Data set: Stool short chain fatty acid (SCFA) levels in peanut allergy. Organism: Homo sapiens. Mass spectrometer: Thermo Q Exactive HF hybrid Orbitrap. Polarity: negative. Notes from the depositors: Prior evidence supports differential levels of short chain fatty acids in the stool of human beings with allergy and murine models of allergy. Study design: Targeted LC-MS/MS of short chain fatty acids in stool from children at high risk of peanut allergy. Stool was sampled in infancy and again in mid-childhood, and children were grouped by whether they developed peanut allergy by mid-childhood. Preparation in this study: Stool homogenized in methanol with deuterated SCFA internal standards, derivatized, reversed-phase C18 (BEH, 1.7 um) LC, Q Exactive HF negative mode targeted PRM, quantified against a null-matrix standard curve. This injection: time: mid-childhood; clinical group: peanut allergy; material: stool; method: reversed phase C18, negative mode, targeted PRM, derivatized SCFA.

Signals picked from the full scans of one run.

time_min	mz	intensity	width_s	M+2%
4.06	266.8549	2.4e4	4	-
4.06	381.7873	2.4e4	3	-
4.06	455.7873	2.4e4	3	-
4.06	228.9057	2.3e4	3	-
4.06	267.8872	2.2e4	18	-
4.06	498.7846	2.1e4	3	-
4.06	325.8963	2.1e4	5	-
4.06	334.8426	1.9e4	3	-
4.06	223.8479	1.8e4	3	-
4.06	165.8937	1.8e4	3	-
4.06	271.9247	1.8e4	7	-
4.06	365.8150	1.8e4	3	-
4.06	233.8818	1.7e4	4	-
4.06	253.8196	1.6e4	3	-
4.06	328.8310	1.5e4	3	-
4.06	179.8918	1.4e4	6	-
4.06	242.9138	1.4e4	2	-
4.06	247.8799	1.3e4	7	-
4.06	161.0448	1.3e4	13	-
4.07	189.8703	2.3e4	13	-
4.07	388.8009	2.3e4	6	-
4.07	388.8423	2.2e4	4	-
4.07	281.9145	1.9e4	7	-
4.07	244.9005	1.6e4	12	-
4.07	354.8291	1.3e4	3	-
4.07	230.9089	1.3e4	3	-
4.07	447.8144	1.1e4	8	-
4.08	208.8246	2.2e4	3	-
4.08	223.9021	2.1e4	8	-
4.08	237.8880	1.9e4	11	-
4.08	319.8100	1.9e4	4	-
4.08	359.8396	1.9e4	6	-
4.08	200.8898	1.7e4	8	-
4.08	457.7877	1.5e4	5	-
4.08	195.9067	1.5e4	12	-
4.08	186.9336	1.5e4	11	-
4.08	312.8651	1.4e4	4	-
4.08	451.8087	1.3e4	7	-
4.08	373.8488	1.3e4	3	-
4.08	389.8300	1.2e4	7	-
4.08	327.8437	1.1e4	3	-
4.08	195.9243	2.3e4	10	-
4.08	307.8614	1.9e4	5	-
4.08	398.8871	1.9e4	8	-
4.08	277.9069	1.8e4	12	-
4.08	325.8683	1.7e4	6	-
4.08	276.9866	1.6e4	9	-
4.08	190.9488	1.4e4	3	-
4.08	313.8499	1.3e4	5	-
4.08	344.8515	1.2e4	5	-
4.08	437.8311	1.0e4	4	-
4.08	312.8882	1.0e4	5	-
4.09	390.8750	2.0e4	8	-
4.09	324.8826	2.0e4	14	-
4.09	455.8219	1.6e4	7	-
4.09	161.9250	1.3e4	5	-
4.09	266.8826	9.8e3	3	-
4.09	423.8502	2.3e4	8	-
4.09	297.9010	2.2e4	26	-
4.09	252.8836	2.0e4	12	-
4.09	383.8576	1.9e4	6	-
4.09	337.8894	1.9e4	24	-
4.09	315.8641	1.7e4	25	-
4.09	301.8240	1.7e4	6	-
4.09	184.8893	1.7e4	22	-
4.09	174.8633	1.7e4	5	-
4.09	200.8805	1.6e4	9	-
4.09	183.9127	1.6e4	14	-
4.09	369.8442	1.4e4	12	-
4.09	296.8641	1.4e4	7	-
4.09	237.9076	1.4e4	16	-
4.09	447.8274	1.4e4	6	-
4.09	211.9079	1.1e4	19	-
4.09	482.8121	1.1e4	5	-
4.09	402.8552	9.0e3	4	-
4.10	267.9090	2.4e4	32	-
4.10	418.8463	2.1e4	13	-
4.10	204.9367	2.1e4	13	-
4.10	265.8512	2.0e4	33	-
4.10	186.8922	1.8e4	8	-
4.10	194.9326	1.8e4	6	-
4.10	211.9143	1.7e4	8	-
4.10	295.8820	1.6e4	15	-
4.10	441.7870	1.4e4	10	-
4.10	439.8150	1.3e4	4	-
4.10	459.7833	1.2e4	3	-
4.10	172.9291	1.2e4	11	-
4.10	374.8470	1.2e4	5	-
4.10	384.8371	1.1e4	4	-
4.10	306.9097	1.1e4	3	-
4.10	316.8700	1.0e4	4	-
4.11	154.9228	2.4e4	51	-
4.11	213.8873	2.0e4	16	-
4.11	367.8155	1.8e4	8	-
4.11	342.8436	1.3e4	10	-
4.11	359.1540	1.0e4	3	-
4.11	262.9207	8.3e3	3	-
4.11	161.8933	2.0e4	13	-
4.11	159.1019	1.1e4	21	-
4.11	421.8442	1.1e4	6	-
4.11	220.9658	9.2e3	2	-
4.11	345.8540	8.8e3	2	-
4.12	157.8622	1.7e4	13	-
4.12	274.8593	1.4e4	10	-
4.12	281.0895	1.1e4	4	-
4.12	187.0971	1.1e4	1	-
4.12	358.8106	1.3e4	16	-
4.12	469.7817	1.0e4	5	-
4.12	329.9077	8.6e3	2	-
4.13	321.9429	2.1e4	24	-
4.13	266.8731	1.9e4	9	-
4.13	275.9940	1.8e4	34	-
4.13	283.9472	1.7e4	26	-
4.13	344.8223	1.5e4	15	-
4.13	322.8636	1.4e4	17	-
4.13	316.8491	1.3e4	16	-
4.13	177.9404	1.2e4	9	-
4.13	325.9069	1.2e4	13	-
4.13	266.8826	1.1e4	9	-
4.13	382.8387	1.1e4	23	-
4.13	303.9503	8.7e3	2	-
4.13	233.9993	8.7e3	3	-
4.13	247.8850	8.7e3	3	-
4.13	354.0560	8.2e3	2	-
4.13	375.8628	7.6e3	2	-
4.13	273.9237	1.9e4	23	-
4.13	339.9122	1.7e4	7	-
4.13	320.8713	1.1e4	12	-
4.13	254.8803	9.9e3	7	-
4.13	266.9096	9.4e3	4	-
4.13	186.1131	9.3e3	4	-
4.13	291.8749	1.7e4	26	-
4.13	332.9323	1.4e4	28	-
4.13	323.9008	1.4e4	28	-
4.13	186.8876	1.3e4	7	-
4.13	236.9122	1.2e4	20	-
4.13	190.9492	1.1e4	3	-
4.13	171.0269	1.0e4	3	-
4.13	201.9321	9.3e3	2	-
4.13	319.8885	9.0e3	4	-
4.14	353.8568	2.0e4	3	-
4.14	359.8529	1.4e4	23	-
4.14	308.0504	1.4e4	6	-
4.14	240.8709	1.1e4	3	-
4.14	243.9263	9.8e3	8	-
4.14	163.0393	9.0e3	10	-
4.14	181.8973	8.4e3	3	-
4.14	187.8883	2.1e4	17	-
4.14	346.8022	1.4e4	14	-
4.14	392.8702	1.1e4	8	-
4.14	213.8730	9.0e3	5	-
4.14	314.8744	6.9e3	2	-
4.15	359.8715	2.0e4	28	-
4.15	369.9222	9.6e3	4	-
4.15	161.1004	8.9e3	1	-
4.15	207.8774	1.9e4	10	-
4.15	219.8625	1.6e4	13	-
4.16	299.9912	1.5e4	5	-
4.16	305.9180	1.4e4	33	-
4.16	237.9246	1.3e4	28	-
4.16	354.8583	1.3e4	12	-
4.16	192.8900	1.2e4	23	-
4.16	463.7687	1.1e4	7	-
4.16	298.9404	1.1e4	5	-
4.16	240.9029	1.0e4	31	-
4.16	213.8970	9.4e3	3	-
4.16	174.9144	7.7e3	3	-
4.16	219.9311	1.7e4	42	-
4.16	321.9039	1.7e4	33	-
4.16	203.8441	1.5e4	12	-
4.16	263.8897	1.5e4	15	-
4.16	283.9295	1.4e4	26	-
4.16	377.8674	1.3e4	24	-
4.16	405.8767	1.1e4	4	-
4.16	464.8791	1.1e4	2	-
4.16	314.8305	8.3e3	2	-
4.16	228.9635	7.9e3	4	-
4.17	353.8565	1.8e4	5	-
4.17	333.8388	1.6e4	25	-
4.17	207.9858	1.0e4	3	-
4.17	236.8778	1.0e4	5	-
4.17	414.7899	9.1e3	2	-
4.17	177.8442	8.5e3	3	-
4.17	292.9092	2.3e4	28	-
4.17	255.8222	1.7e4	28	-
4.17	235.9924	1.4e4	3	-
4.17	161.9129	9.7e3	4	-
4.17	155.9307	9.5e3	22	-
4.17	280.8986	7.7e3	5	-
4.17	154.0502	7.4e3	2	-
4.18	372.9044	1.2e4	12	-
4.18	194.9461	9.2e3	29	-
4.18	341.9059	9.2e3	38	-
4.18	333.9297	6.8e3	2	-
4.18	304.9175	2.3e4	22	-
4.18	286.9126	1.6e4	19	-
4.18	341.9660	8.5e3	15	-
4.18	386.8628	7.3e3	1	-
4.18	257.8194	1.7e4	28	-
4.18	247.8506	9.9e3	5	-
4.18	179.8918	8.5e3	6	-
4.18	370.8867	8.3e3	1	-
4.19	223.9017	1.9e4	2	-
4.19	255.9185	8.5e3	5	-
4.19	192.8808	7.2e3	3	-
4.19	267.8483	1.5e4	21	-
4.19	363.8698	1.4e4	35	-
4.19	402.8551	8.7e3	7	-
4.19	327.8598	8.6e3	4	-
4.20	410.8129	2.1e4	23	-
4.20	199.8046	2.0e4	29	-
4.20	237.8973	1.3e4	4	-
4.20	150.9820	1.3e4	24	-
4.20	332.9224	1.2e4	6	-
4.20	245.8529	1.2e4	33	-
4.20	285.9271	8.7e3	11	-
4.20	153.9325	1.7e4	26	-
4.20	429.8601	1.3e4	28	-
4.20	387.8757	9.8e3	31	-
4.20	397.8263	9.4e3	3	-
4.20	223.9180	9.4e3	1	-
4.20	296.8639	8.4e3	5	-
4.20	359.8394	7.9e3	6	-
4.20	393.8499	7.8e3	20	-
4.20	242.8873	7.7e3	8	-
4.20	395.9617	7.2e3	6	-
4.21	369.8614	1.2e4	16	-
4.21	316.9063	1.0e4	82	-
4.21	216.9370	9.0e3	8	-
4.21	186.1130	8.8e3	7	-
4.21	200.1289	7.8e3	3	-
4.21	303.9378	7.7e3	7	-
4.21	255.9512	7.1e3	6	-
4.21	223.9020	1.9e4	2	-
4.21	247.8848	1.1e4	7	-
4.21	287.9128	8.6e3	6	-
4.21	161.9250	8.1e3	3	-
4.21	463.7686	7.1e3	1	-
4.21	288.9368	6.9e3	2	-
4.22	319.9839	2.0e4	34	-
4.22	156.9150	1.2e4	33	-
4.22	411.8552	1.1e4	26	-
4.22	354.8962	1.1e4	15	-
4.22	319.8881	7.1e3	5	-
4.22	492.8062	1.6e4	25	-
4.22	421.8442	1.1e4	16	-
4.22	314.8304	8.3e3	2	-
4.22	266.9100	7.9e3	9	-
4.22	437.8312	6.8e3	2	-
4.22	179.8413	6.8e3	3	-
4.23	156.9245	1.2e4	32	-
4.23	194.9366	1.1e4	20	-
4.23	199.9393	1.0e4	56	-
4.23	172.9819	9.7e3	11	-
4.23	177.9404	8.5e3	9	-
4.23	171.1020	8.1e3	32	-
4.23	177.8441	7.1e3	4	-
4.23	189.8886	1.1e4	19	-
4.23	359.1540	9.3e3	4	-
4.23	287.8503	9.0e3	7	-
4.23	231.8713	8.3e3	7	-
4.23	157.0862	8.1e3	4	-
4.23	239.8967	8.1e3	6	-
4.23	294.9860	7.2e3	2	-
4.24	353.8561	1.5e4	11	-
4.24	411.8940	1.4e4	24	-
4.24	255.8819	7.9e3	3	-
4.24	277.8215	1.7e4	15	-
4.24	237.8973	9.8e3	2	-
4.24	437.8490	8.3e3	49	-
4.24	273.8848	6.1e3	3	-
4.25	223.9021	1.5e4	3	-
4.25	369.9060	1.3e4	26	-
4.25	370.0896	7.9e3	2	-
4.25	223.9179	7.5e3	4	-
4.25	274.8592	7.5e3	2	-
4.25	345.8645	1.2e4	30	-
4.25	343.8939	9.0e3	26	-
4.26	283.9544	9.1e3	20	-
4.26	213.8729	7.6e3	5	-
4.26	154.0501	7.4e3	3	-
4.27	320.1367	9.1e3	4	-
4.27	259.9098	7.4e3	3	-
4.27	159.0848	6.6e3	2	-
4.27	250.9648	6.3e3	2	-
4.27	350.8762	8.2e3	4	-
4.28	166.9426	8.5e3	8	-
4.28	367.8154	7.7e3	6	-
4.29	235.8623	2.1e4	9	-
4.29	406.2577	2.1e4	4	-
4.29	161.9250	7.0e3	2	-
4.29	405.8767	6.8e3	3	-
4.29	209.9293	6.6e3	2	-
4.29	159.8593	6.0e3	1	-
4.29	226.9179	2.4e4	29	-
4.29	353.8569	1.3e4	11	-
4.29	161.0448	7.4e3	5	-
4.29	239.8872	7.2e3	4	-
4.29	162.8383	6.9e3	2	-
4.29	169.0500	6.8e3	3	-
4.29	185.0062	6.6e3	5	-
4.29	162.9817	6.3e3	5	-
4.29	181.9314	5.7e3	3	-
4.30	339.9086	2.1e4	51	-
4.30	433.8714	1.8e4	46	-
4.30	183.0269	1.3e4	45	-
4.30	294.9151	8.9e3	26	-
4.30	365.8895	7.7e3	3	-
4.30	200.8898	6.0e3	3	-
4.30	181.9371	1.5e4	61	-
4.30	247.8505	1.1e4	21	-
4.30	237.8975	1.1e4	6	-
4.30	414.7899	7.4e3	7	-
4.30	299.8415	7.4e3	6	-
4.30	177.0398	7.3e3	11	-
4.30	328.8948	7.3e3	5	-
4.30	191.9298	6.5e3	3	-
4.30	227.9127	6.1e3	3	-
4.30	236.8779	9.2e3	6	-
4.30	327.8597	6.3e3	2	-
4.31	320.9039	1.7e4	27	-
4.31	185.0426	1.2e4	40	-
4.31	362.9414	7.2e3	3	-
4.31	228.9033	6.9e3	2	-
4.31	213.8730	6.9e3	2	-
4.31	176.9225	6.6e3	5	-
4.32	223.9021	1.4e4	2	-
4.32	255.8819	8.5e3	1	-
4.32	222.9835	7.6e3	33	-
4.32	327.0974	6.8e3	4	-
4.32	210.9622	5.1e3	2	-
4.32	173.1177	7.6e3	3	-
4.33	298.9403	1.1e4	19	-
4.33	211.0973	7.5e3	3	-
4.33	359.8624	7.3e3	3	-
4.33	389.8919	6.5e3	5	-
4.33	169.8329	1.9e4	39	-
4.33	287.9164	8.5e3	7	-
4.33	383.8519	8.0e3	2	-
4.34	403.8786	2.2e4	44	-
4.34	181.9466	1.4e4	52	-
4.34	300.0679	1.4e4	35	-
4.34	216.9187	1.2e4	34	-
4.34	281.0894	9.8e3	4	-
4.34	319.8880	8.5e3	34	-
4.34	190.9041	7.6e3	39	-
4.34	199.0972	6.6e3	4	-
4.34	277.9369	6.3e3	7	-
4.34	164.0458	6.1e3	1	-
4.34	150.9460	5.9e3	3	-
4.34	388.8917	1.1e4	41	-
4.34	303.9323	9.2e3	21	-
4.34	261.9144	7.9e3	2	-
4.34	231.8713	7.4e3	31	-
4.34	303.9378	6.3e3	3	-
4.34	395.9618	6.0e3	1	-
4.35	235.9914	2.0e4	4	-
4.35	223.9021	1.4e4	28	-
4.35	207.9847	1.3e4	7	-
4.35	372.9037	1.1e4	12	-
4.35	247.8849	8.5e3	14	-
4.35	354.8583	8.2e3	15	-
4.35	210.9833	7.7e3	53	-
4.35	336.8911	7.7e3	7	-
4.35	159.9811	7.6e3	12	-
4.35	201.9058	7.5e3	26	-
4.35	299.8511	6.2e3	4	-
4.35	212.0976	6.2e3	3	-
4.35	194.9882	5.4e3	2	-
4.35	311.9348	5.1e3	2	-
4.35	377.8579	9.9e3	24	-
4.35	228.9601	8.0e3	17	-
4.35	210.9161	6.7e3	3	-
4.35	401.8856	1.0e4	24	-
4.35	287.9129	6.6e3	9	-
4.35	317.9516	5.3e3	4	-
4.36	351.9012	1.1e4	26	-
4.36	237.8879	9.2e3	10	-
4.36	259.0139	9.0e3	33	-
4.36	161.9250	7.2e3	4	-
4.36	187.0138	1.1e4	35	-
4.36	200.9191	1.1e4	67	-
4.36	321.9119	8.9e3	32	-
4.36	464.8791	7.1e3	27	-
4.36	185.0063	5.9e3	1	-
4.37	168.9887	7.2e3	5	-
4.37	174.0014	5.8e3	3	-
4.37	308.9166	5.4e3	2	-
4.37	369.9221	9.1e3	28	-
4.37	160.8413	7.3e3	6	-
4.38	272.0793	1.3e4	4	-
4.38	226.9005	1.0e4	15	-
4.38	303.9503	7.1e3	8	-
4.38	347.9426	6.2e3	4	-
4.38	218.9701	5.5e3	2	-
4.38	191.1073	5.2e3	2	-
4.38	162.8383	5.0e3	3	-
4.39	237.8974	1.1e4	3	-
4.39	292.9873	8.8e3	2	-
4.39	386.0725	7.7e3	3	-
